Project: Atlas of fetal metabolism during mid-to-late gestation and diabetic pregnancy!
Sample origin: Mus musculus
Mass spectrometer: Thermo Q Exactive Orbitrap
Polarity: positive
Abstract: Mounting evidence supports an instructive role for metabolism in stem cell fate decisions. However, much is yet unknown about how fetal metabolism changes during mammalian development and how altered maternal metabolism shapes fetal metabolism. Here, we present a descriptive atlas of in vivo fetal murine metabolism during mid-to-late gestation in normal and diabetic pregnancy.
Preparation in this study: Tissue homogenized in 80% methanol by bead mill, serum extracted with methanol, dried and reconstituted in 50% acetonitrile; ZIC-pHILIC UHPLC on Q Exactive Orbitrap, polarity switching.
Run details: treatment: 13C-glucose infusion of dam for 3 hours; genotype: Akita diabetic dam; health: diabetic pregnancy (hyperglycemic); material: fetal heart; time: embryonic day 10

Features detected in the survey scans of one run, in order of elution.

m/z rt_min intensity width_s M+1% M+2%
199.981 22.16 1.3e4 278 - -
203.994 22.16 1.3e4 293 - -
168.044 22.16 1.2e4 260 - -
337.941 22.16 1.0e4 307 - -
118.006 22.16 7.0e3 318 - -
191.028 22.16 5.6e3 184 - -
277.974 22.16 4.3e3 35 - -
348.979 22.16 4.0e3 76 - -
121.019 22.21 2.1e4 253 - -
156.003 22.21 1.3e4 286 - -
183.098 22.21 1.2e4 325 - -
130.050 22.21 6.9e3 332 - -
96.024 22.21 4.3e3 156 - -
143.031 22.27 8.0e3 267 - -
217.007 22.27 6.1e3 278 - -
367.912 22.27 4.2e3 139 - -
212.016 22.33 2.2e4 42 - -
419.916 22.33 1.1e4 278 - -
281.971 22.33 7.9e3 286 - -
188.025 22.33 4.3e3 80 - -
403.938 22.39 1.1e4 292 - -
140.997 22.44 1.9e4 260 - -
300.966 22.44 4.7e3 66 - -
166.047 22.50 8.1e4 321 12 -
182.024 22.50 6.4e4 303 - -
97.992 22.50 6.2e4 339 - -
304.937 22.50 1.5e4 311 - -
116.002 22.50 1.2e4 322 - -
100.025 22.50 8.8e3 336 - -
282.973 22.50 8.6e3 135 - -
159.008 22.56 9.7e3 238 - -
195.978 22.56 7.5e3 97 - -
155.982 22.56 7.5e3 235 - -
123.041 22.62 9.8e4 364 - -
141.051 22.62 7.1e4 343 11 -
135.067 22.62 3.1e4 334 - -
136.950 22.62 2.6e4 339 - -
197.009 22.62 2.5e4 278 - -
239.965 22.62 2.4e4 303 - -
195.975 22.62 1.2e4 325 - -
240.999 22.62 1.2e4 274 - -
261.947 22.62 1.1e4 329 - -
223.987 22.62 1.0e4 322 - -
224.076 22.62 1.0e4 198 - -
313.001 22.62 9.5e3 271 - -
284.989 22.62 8.6e3 253 - -
212.986 22.62 6.5e3 303 - -
267.977 22.62 6.3e3 289 - -
237.002 22.62 5.7e3 303 - -
219.990 22.62 5.1e3 311 - -
171.960 22.62 4.7e3 170 - -
186.037 22.62 4.2e3 83 - -
139.018 22.68 1.8e5 350 - -
137.984 22.68 7.0e4 339 - -
122.007 22.68 6.1e4 339 - -
162.929 22.68 5.8e4 343 - -
291.069 22.68 2.7e4 251 - -
96.958 22.68 2.7e4 335 - -
274.057 22.68 2.2e4 316 - -
275.091 22.68 2.2e4 287 - -
157.029 22.68 1.7e4 313 - -
163.033 22.68 1.7e4 346 - -
212.137 22.68 1.6e4 38 - -
220.920 22.68 1.5e4 322 - -
260.913 22.68 1.1e4 325 - -
212.051 22.68 8.8e3 34 - -
124.004 22.68 8.0e3 333 - -
182.029 22.68 6.8e3 191 - -
180.940 22.68 6.6e3 329 - -
165.071 22.68 6.4e3 347 - -
236.898 22.68 6.2e3 314 - -
82.015 22.68 6.1e3 336 - -
154.948 22.68 5.5e3 220 - -
290.035 22.73 2.2e4 298 - -
212.131 22.73 2.0e4 14 - -
356.006 22.73 9.7e3 335 - -
257.154 22.79 6.1e4 23 - -
339.265 22.79 5.2e4 17 - -
256.059 22.79 3.8e4 86 - -
212.175 22.79 3.4e4 48 - -
428.276 22.79 1.3e4 23 - -
166.975 22.79 1.2e4 90 - -
482.406 22.79 9.7e3 20 - -
234.207 22.79 8.3e3 17 - -
202.069 22.79 7.6e3 20 - -
288.196 22.79 7.2e3 72 - -
279.160 22.85 1.7e5 20 17 -
278.212 22.85 1.7e5 20 20 -
432.239 22.85 1.3e5 20 27 -
295.239 22.85 8.5e4 20 20 -
250.051 22.85 8.4e4 34 - -
415.212 22.85 7.7e4 20 30 -
288.254 22.85 6.0e4 20 - -
258.243 22.85 5.6e4 20 - -
351.938 22.85 4.4e4 327 - -
327.009 22.85 4.2e4 23 - -
318.301 22.85 4.1e4 20 - -
304.249 22.85 3.2e4 23 - -
284.197 22.85 3.2e4 37 - -
293.223 22.85 3.0e4 17 - -
